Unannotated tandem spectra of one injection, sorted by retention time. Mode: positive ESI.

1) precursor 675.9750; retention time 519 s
#Peak m/z | height [%]
89.059 | 70
117.091 | 16
133.085 | 62
177.113 | 47
239.152 | 14
254.142 | 15
283.176 | 18
333.193 | 16
334.187 | 15
347.217 | 24
377.216 | 20
417.222 | 54
419.234 | 13
421.239 | 15
465.266 | 14
657.368 | 22
673.465 | 100
674.467 | 50

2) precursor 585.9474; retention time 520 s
#Peak m/z | height [%]
89.059 | 100
123.048 | 31
133.086 | 67
145.100 | 35
175.100 | 53
177.085 | 40
177.111 | 88
179.106 | 33
181.081 | 46
199.096 | 53
227.138 | 36
239.148 | 35
283.265 | 40
315.187 | 35
411.361 | 72
569.316 | 33
583.404 | 40
584.384 | 43

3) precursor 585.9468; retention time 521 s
#Peak m/z | height [%]
89.060 | 53
102.068 | 14
117.091 | 22
133.086 | 88
144.076 | 16
177.112 | 100
178.118 | 21
221.137 | 36
233.117 | 33
261.131 | 13
283.176 | 13
327.193 | 14
329.207 | 18
333.189 | 28
377.214 | 33
421.238 | 23
479.246 | 16
569.313 | 31

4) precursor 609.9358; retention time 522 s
#Peak m/z | height [%]
89.059 | 59
117.092 | 30
133.086 | 95
177.113 | 100
179.107 | 23
185.148 | 27
188.104 | 25
221.139 | 41
255.230 | 37
275.162 | 22
283.177 | 27
283.261 | 51
309.279 | 29
377.215 | 23
411.363 | 27
419.229 | 27
569.310 | 23
607.447 | 33

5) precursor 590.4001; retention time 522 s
#Peak m/z | height [%]
89.060 | 9
107.085 | 7
133.085 | 20
151.111 | 7
177.111 | 26
178.114 | 7
221.142 | 9
263.161 | 7
283.176 | 6
289.163 | 11
333.195 | 8
399.280 | 7
481.256 | 8
513.376 | 10
543.382 | 7
569.316 | 9
571.418 | 7
590.400 | 100

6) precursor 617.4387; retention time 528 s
#Peak m/z | height [%]
101.062 | 5
153.094 | 4
167.105 | 4
307.185 | 5
331.154 | 5
333.169 | 21
334.172 | 6
335.181 | 6
363.214 | 17
364.223 | 4
409.344 | 4
411.355 | 4
479.374 | 14
480.369 | 5
615.422 | 11
615.450 | 8
615.584 | 5
617.439 | 100

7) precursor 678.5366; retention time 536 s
#Peak m/z | height [%]
97.102 | 37
117.091 | 94
189.129 | 42
209.118 | 51
267.119 | 73
283.262 | 46
311.293 | 51
312.298 | 41
331.201 | 37
361.234 | 68
369.371 | 73
371.261 | 41
393.229 | 38
397.290 | 39
429.280 | 48
675.476 | 100
675.510 | 56
676.487 | 63

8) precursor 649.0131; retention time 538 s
#Peak m/z | height [%]
151.112 | 17
153.091 | 27
155.180 | 12
211.093 | 14
217.159 | 15
223.132 | 15
227.128 | 12
267.162 | 12
279.158 | 18
311.331 | 14
333.167 | 19
333.196 | 12
361.201 | 12
361.236 | 24
365.227 | 16
645.468 | 27
646.471 | 40
647.480 | 100

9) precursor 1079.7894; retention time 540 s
#Peak m/z | height [%]
215.016 | 2
327.141 | 8
328.144 | 1
439.266 | 17
440.269 | 4
551.391 | 100
552.393 | 26
553.396 | 5

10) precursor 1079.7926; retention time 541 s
#Peak m/z | height [%]
215.016 | 3
327.142 | 12
328.147 | 2
439.266 | 22
440.269 | 8
441.271 | 1
551.391 | 100
552.394 | 29
553.395 | 6

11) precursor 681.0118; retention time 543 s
#Peak m/z | height [%]
101.068 | 6
117.092 | 6
151.112 | 6
227.200 | 7
233.075 | 10
239.163 | 10
267.122 | 7
299.168 | 6
399.213 | 11
401.229 | 12
495.270 | 7
551.319 | 6
622.417 | 7
643.429 | 23
645.439 | 7
678.457 | 7
679.490 | 11
681.014 | 100

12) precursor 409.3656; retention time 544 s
#Peak m/z | height [%]
81.068 | 84
95.086 | 61
107.087 | 61
115.057 | 37
131.088 | 45
135.118 | 50
135.173 | 39
137.132 | 36
149.103 | 39
149.132 | 50
157.101 | 100
175.110 | 60
201.127 | 39
203.175 | 52
213.164 | 53
229.156 | 41
257.189 | 36
409.361 | 87

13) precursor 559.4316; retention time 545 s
#Peak m/z | height [%]
109.106 | 3
124.039 | 3
147.113 | 5
149.094 | 4
153.103 | 3
175.111 | 4
180.112 | 3
193.121 | 3
209.083 | 3
251.122 | 3
261.143 | 6
275.161 | 100
276.164 | 18
277.143 | 3
277.171 | 3
298.284 | 3
557.404 | 5
559.430 | 13

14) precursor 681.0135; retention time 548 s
#Peak m/z | height [%]
97.103 | 4
175.115 | 5
223.092 | 5
233.116 | 5
283.263 | 6
311.295 | 4
369.377 | 6
373.252 | 4
399.214 | 8
401.228 | 18
495.261 | 7
565.476 | 4
622.412 | 4
623.523 | 4
643.432 | 5
678.506 | 6
679.476 | 10
681.014 | 100

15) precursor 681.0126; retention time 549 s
#Peak m/z | height [%]
85.099 | 5
97.068 | 5
117.092 | 4
151.110 | 4
175.124 | 5
209.117 | 4
217.121 | 6
233.115 | 6
253.286 | 6
273.168 | 4
283.267 | 5
373.254 | 4
399.222 | 7
643.434 | 5
644.433 | 4
645.448 | 6
679.460 | 5
681.013 | 100

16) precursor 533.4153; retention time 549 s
#Peak m/z | height [%]
101.067 | 6
105.061 | 4
119.084 | 4
145.101 | 5
146.103 | 4
153.049 | 4
162.996 | 3
163.151 | 4
193.088 | 4
224.095 | 4
239.119 | 3
267.117 | 4
349.190 | 4
380.356 | 3
473.346 | 3
531.354 | 5
531.411 | 6
533.416 | 100

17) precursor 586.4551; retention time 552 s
#Peak m/z | height [%]
145.099 | 12
165.168 | 8
209.115 | 14
237.153 | 9
249.110 | 9
263.164 | 14
275.126 | 13
301.177 | 100
302.180 | 22
303.152 | 19
305.173 | 64
306.172 | 19
317.169 | 11
329.214 | 22
331.220 | 9
583.436 | 11
584.477 | 11
586.459 | 23

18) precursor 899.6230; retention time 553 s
#Peak m/z | height [%]
87.044 | 100
99.084 | 16
101.056 | 17
115.076 | 18
117.091 | 34
175.131 | 17
203.129 | 72
255.140 | 17
261.169 | 42
311.296 | 36
347.218 | 20
429.294 | 16
475.295 | 17
513.367 | 17
701.500 | 16
895.636 | 25
897.618 | 28
897.675 | 50

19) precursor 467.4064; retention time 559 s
#Peak m/z | height [%]
123.077 | 6
124.095 | 7
166.989 | 7
189.089 | 7
194.089 | 6
207.027 | 6
215.116 | 7
221.116 | 8
223.095 | 7
235.127 | 10
242.284 | 9
258.162 | 8
278.056 | 6
329.168 | 5
347.221 | 6
409.237 | 8
464.312 | 5
467.406 | 100

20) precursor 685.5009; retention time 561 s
#Peak m/z | height [%]
209.075 | 10
317.172 | 13
327.194 | 12
373.204 | 15
375.211 | 13
399.215 | 20
400.211 | 11
401.229 | 100
402.236 | 21
429.262 | 11
431.284 | 10
651.488 | 11
681.514 | 15
682.017 | 33
682.523 | 22
682.559 | 20
683.492 | 18
685.498 | 55

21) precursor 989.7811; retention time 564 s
#Peak m/z | height [%]
93.070 | 5
169.191 | 3
247.130 | 2
253.291 | 4
291.238 | 2
312.334 | 3
351.206 | 3
365.185 | 3
367.172 | 3
603.421 | 2
629.473 | 3
985.643 | 3
985.700 | 4
985.830 | 3
986.691 | 3
987.645 | 2
987.706 | 5
989.780 | 100

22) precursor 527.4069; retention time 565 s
#Peak m/z | height [%]
125.058 | 9
163.964 | 8
198.997 | 8
209.078 | 9
215.104 | 38
217.111 | 10
227.202 | 8
229.105 | 8
235.130 | 14
257.094 | 8
265.116 | 10
270.257 | 9
313.163 | 8
447.455 | 9
465.284 | 8
524.438 | 18
525.447 | 100
527.406 | 61

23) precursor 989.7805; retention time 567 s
#Peak m/z | height [%]
97.100 | 3
117.092 | 5
133.083 | 4
161.138 | 3
175.130 | 6
176.041 | 4
261.145 | 3
312.330 | 4
370.371 | 3
460.390 | 3
501.325 | 5
629.472 | 4
686.544 | 3
946.091 | 4
985.687 | 5
986.742 | 5
987.718 | 12
989.781 | 100

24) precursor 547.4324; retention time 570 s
#Peak m/z | height [%]
101.072 | 4
109.100 | 3
123.076 | 3
133.104 | 3
139.009 | 3
161.138 | 3
191.165 | 3
229.989 | 3
261.150 | 3
263.162 | 100
264.165 | 15
327.136 | 3
355.280 | 5
383.314 | 6
459.276 | 3
544.399 | 4
545.404 | 3
547.432 | 21

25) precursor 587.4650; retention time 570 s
#Peak m/z | height [%]
113.054 | 5
134.110 | 5
261.144 | 12
275.161 | 100
276.165 | 16
277.170 | 7
283.259 | 7
284.262 | 9
301.175 | 10
306.132 | 6
333.203 | 13
418.250 | 11
474.315 | 9
530.381 | 7
584.359 | 5
585.390 | 5
585.521 | 5
587.460 | 13

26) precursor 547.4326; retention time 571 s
#Peak m/z | height [%]
101.069 | 2
159.115 | 2
195.139 | 1
217.118 | 2
263.161 | 100
264.164 | 14
265.168 | 2
383.318 | 1
547.430 | 17

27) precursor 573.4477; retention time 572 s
#Peak m/z | height [%]
84.086 | 4
99.046 | 4
113.057 | 4
123.039 | 6
151.111 | 4
227.199 | 15
233.114 | 100
234.118 | 29
251.126 | 11
258.155 | 5
261.142 | 9
262.153 | 6
263.162 | 28
264.164 | 8
291.193 | 20
292.199 | 6
571.449 | 6
573.447 | 43

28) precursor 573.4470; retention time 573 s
#Peak m/z | height [%]
101.057 | 12
134.105 | 7
141.052 | 7
181.079 | 11
185.152 | 6
207.132 | 7
227.200 | 28
233.113 | 100
234.118 | 22
243.140 | 6
261.147 | 16
263.161 | 83
289.179 | 8
291.191 | 29
320.115 | 7
439.182 | 6
571.437 | 11
573.445 | 71

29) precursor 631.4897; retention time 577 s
#Peak m/z | height [%]
179.103 | 11
281.242 | 13
283.265 | 60
307.191 | 28
308.192 | 15
317.175 | 19
319.188 | 100
320.190 | 25
345.205 | 27
347.220 | 26
350.303 | 12
373.235 | 12
375.252 | 13
561.451 | 19
612.537 | 16
628.759 | 12
629.475 | 22
631.490 | 47

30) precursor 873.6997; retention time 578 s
#Peak m/z | height [%]
100.127 | 3
129.053 | 3
191.104 | 3
227.168 | 4
283.264 | 5
284.265 | 3
291.236 | 3
307.258 | 3
314.235 | 3
529.346 | 3
563.396 | 3
581.409 | 3
869.610 | 6
869.747 | 3
870.609 | 4
870.649 | 3
871.655 | 12
873.702 | 100

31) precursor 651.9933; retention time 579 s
#Peak m/z | height [%]
117.089 | 3
141.164 | 2
183.210 | 2
199.169 | 3
253.285 | 3
293.174 | 4
311.324 | 3
343.217 | 3
352.316 | 3
369.371 | 5
371.237 | 4
429.280 | 4
431.296 | 3
487.322 | 3
563.370 | 3
621.420 | 4
650.438 | 2
651.994 | 100

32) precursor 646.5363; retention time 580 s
#Peak m/z | height [%]
115.073 | 15
117.090 | 22
155.181 | 14
183.210 | 32
255.232 | 15
295.263 | 18
311.331 | 34
317.172 | 40
361.235 | 100
362.236 | 15
363.214 | 18
369.373 | 36
431.292 | 17
563.380 | 14
565.478 | 16
621.421 | 16
623.510 | 16
643.484 | 21

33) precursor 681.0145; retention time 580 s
#Peak m/z | height [%]
117.093 | 4
155.178 | 2
169.193 | 3
253.290 | 4
283.264 | 4
311.333 | 2
313.195 | 3
369.372 | 4
373.258 | 4
399.218 | 2
429.282 | 3
431.299 | 4
487.325 | 3
563.376 | 3
621.423 | 3
651.495 | 2
679.464 | 4
681.014 | 100

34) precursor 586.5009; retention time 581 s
#Peak m/z | height [%]
261.147 | 1
283.262 | 1
331.224 | 3
583.491 | 100
584.495 | 84
586.502 | 4

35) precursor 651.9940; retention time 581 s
#Peak m/z | height [%]
117.091 | 3
253.287 | 2
273.171 | 2
283.263 | 3
297.280 | 2
369.374 | 4
373.257 | 3
429.281 | 4
430.289 | 3
431.299 | 2
505.333 | 2
511.399 | 2
565.480 | 3
621.426 | 4
622.422 | 3
623.438 | 2
624.525 | 2
651.994 | 100

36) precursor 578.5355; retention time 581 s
#Peak m/z | height [%]
85.106 | 50
111.076 | 36
111.105 | 38
111.119 | 100
117.091 | 61
169.197 | 62
183.142 | 36
233.176 | 41
235.130 | 97
253.289 | 46
255.229 | 49
261.169 | 38
283.258 | 42
284.265 | 49
307.113 | 35
311.336 | 43
367.190 | 39
369.370 | 66

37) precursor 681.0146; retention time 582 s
#Peak m/z | height [%]
117.091 | 4
221.156 | 3
233.177 | 4
255.233 | 5
283.263 | 6
311.297 | 3
311.329 | 5
369.370 | 5
389.247 | 3
429.283 | 5
431.298 | 3
487.319 | 4
545.361 | 3
551.326 | 3
621.419 | 5
651.990 | 2
679.462 | 9
681.016 | 100

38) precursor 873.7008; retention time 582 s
#Peak m/z | height [%]
117.093 | 1
141.167 | 1
193.128 | 1
253.290 | 1
283.263 | 1
307.269 | 1
311.338 | 1
358.914 | 1
370.380 | 1
587.400 | 1
613.400 | 1
617.467 | 1
705.484 | 1
869.720 | 1
870.632 | 1
870.749 | 1
871.666 | 2
873.701 | 100

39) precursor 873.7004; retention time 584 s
#Peak m/z | height [%]
117.089 | 1
175.129 | 1
253.293 | 1
307.263 | 1
311.330 | 1
312.335 | 1
369.371 | 1
370.373 | 1
371.382 | 1
417.247 | 1
615.424 | 1
869.732 | 1
870.609 | 1
870.649 | 1
871.657 | 2
871.743 | 1
872.055 | 1
873.700 | 100

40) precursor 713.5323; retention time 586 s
#Peak m/z | height [%]
195.097 | 7
309.275 | 10
319.235 | 9
345.227 | 7
385.208 | 8
399.214 | 9
401.230 | 100
402.228 | 32
403.239 | 9
429.261 | 15
431.275 | 18
459.299 | 8
655.595 | 7
680.510 | 12
710.533 | 18
711.517 | 21
711.600 | 8
713.532 | 43

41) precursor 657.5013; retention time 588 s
#Peak m/z | height [%]
195.103 | 7
255.231 | 5
283.258 | 7
309.275 | 12
311.295 | 7
315.154 | 13
317.171 | 100
318.177 | 10
343.219 | 9
345.201 | 8
345.234 | 8
347.214 | 13
359.218 | 7
361.235 | 18
362.229 | 8
373.237 | 12
655.497 | 10
657.503 | 33

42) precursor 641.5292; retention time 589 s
#Peak m/z | height [%]
151.112 | 3
217.080 | 2
225.074 | 3
253.108 | 2
283.262 | 4
284.270 | 3
303.155 | 2
311.296 | 7
312.295 | 3
319.183 | 2
323.147 | 2
327.192 | 4
329.200 | 3
638.598 | 2
639.439 | 2
639.515 | 15
639.617 | 2
641.531 | 100

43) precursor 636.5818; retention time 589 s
#Peak m/z | height [%]
127.147 | 14
177.091 | 13
227.198 | 13
255.228 | 15
281.248 | 33
283.263 | 100
284.268 | 35
285.264 | 12
309.279 | 91
311.293 | 40
311.331 | 16
312.296 | 12
348.221 | 13
349.223 | 12
369.379 | 17
633.500 | 17
634.515 | 20
636.589 | 33

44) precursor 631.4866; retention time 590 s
#Peak m/z | height [%]
209.079 | 5
227.200 | 8
255.231 | 4
283.264 | 18
287.171 | 6
293.178 | 5
301.172 | 5
318.167 | 7
319.188 | 28
345.241 | 12
346.242 | 9
347.219 | 100
348.222 | 30
411.361 | 5
412.370 | 5
629.470 | 7
629.514 | 6
631.491 | 30

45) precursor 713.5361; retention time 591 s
#Peak m/z | height [%]
213.167 | 4
217.122 | 4
345.239 | 5
371.218 | 4
385.229 | 4
400.217 | 4
401.231 | 100
402.236 | 31
403.242 | 8
421.238 | 4
427.240 | 4
429.264 | 6
431.278 | 21
643.527 | 5
710.039 | 4
711.518 | 5
711.559 | 6
713.533 | 62

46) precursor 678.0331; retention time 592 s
#Peak m/z | height [%]
111.117 | 43
113.132 | 35
117.092 | 100
141.162 | 34
155.179 | 43
248.206 | 33
291.216 | 37
311.302 | 33
311.328 | 50
363.215 | 54
369.370 | 90
454.372 | 35
487.324 | 37
539.430 | 35
566.487 | 33
622.420 | 32
675.511 | 66
676.519 | 48

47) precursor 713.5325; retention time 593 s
#Peak m/z | height [%]
96.088 | 14
211.096 | 13
259.164 | 15
279.168 | 17
361.236 | 13
399.213 | 15
401.229 | 100
402.235 | 43
403.233 | 12
431.275 | 55
432.273 | 13
643.518 | 20
644.532 | 15
680.524 | 15
710.028 | 21
710.523 | 17
711.541 | 25
713.535 | 74

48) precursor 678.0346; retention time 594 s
#Peak m/z | height [%]
85.102 | 44
117.090 | 100
127.148 | 32
169.193 | 34
181.081 | 39
253.288 | 58
267.119 | 32
309.281 | 39
373.262 | 56
551.323 | 43
564.379 | 49
567.466 | 32
623.528 | 34
674.494 | 59
674.539 | 49
675.435 | 32
675.515 | 57
676.529 | 32

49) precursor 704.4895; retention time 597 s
#Peak m/z | height [%]
87.046 | 6
90.976 | 7
158.963 | 24
203.131 | 4
216.918 | 6
226.950 | 100
253.076 | 5
331.248 | 4
362.923 | 11
363.923 | 5
387.289 | 4
422.753 | 5
430.915 | 5
448.369 | 4
497.005 | 4
669.423 | 5
701.528 | 4
701.596 | 5

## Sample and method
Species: Homo sapiens
Acquired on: maXis
Clinical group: transplant recipients, chronic illness
Material: hand skin swab
Extract: methanol 100%
Method: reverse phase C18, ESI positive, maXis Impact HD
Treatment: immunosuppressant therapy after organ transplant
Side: Left
Time: clinic visit
Project: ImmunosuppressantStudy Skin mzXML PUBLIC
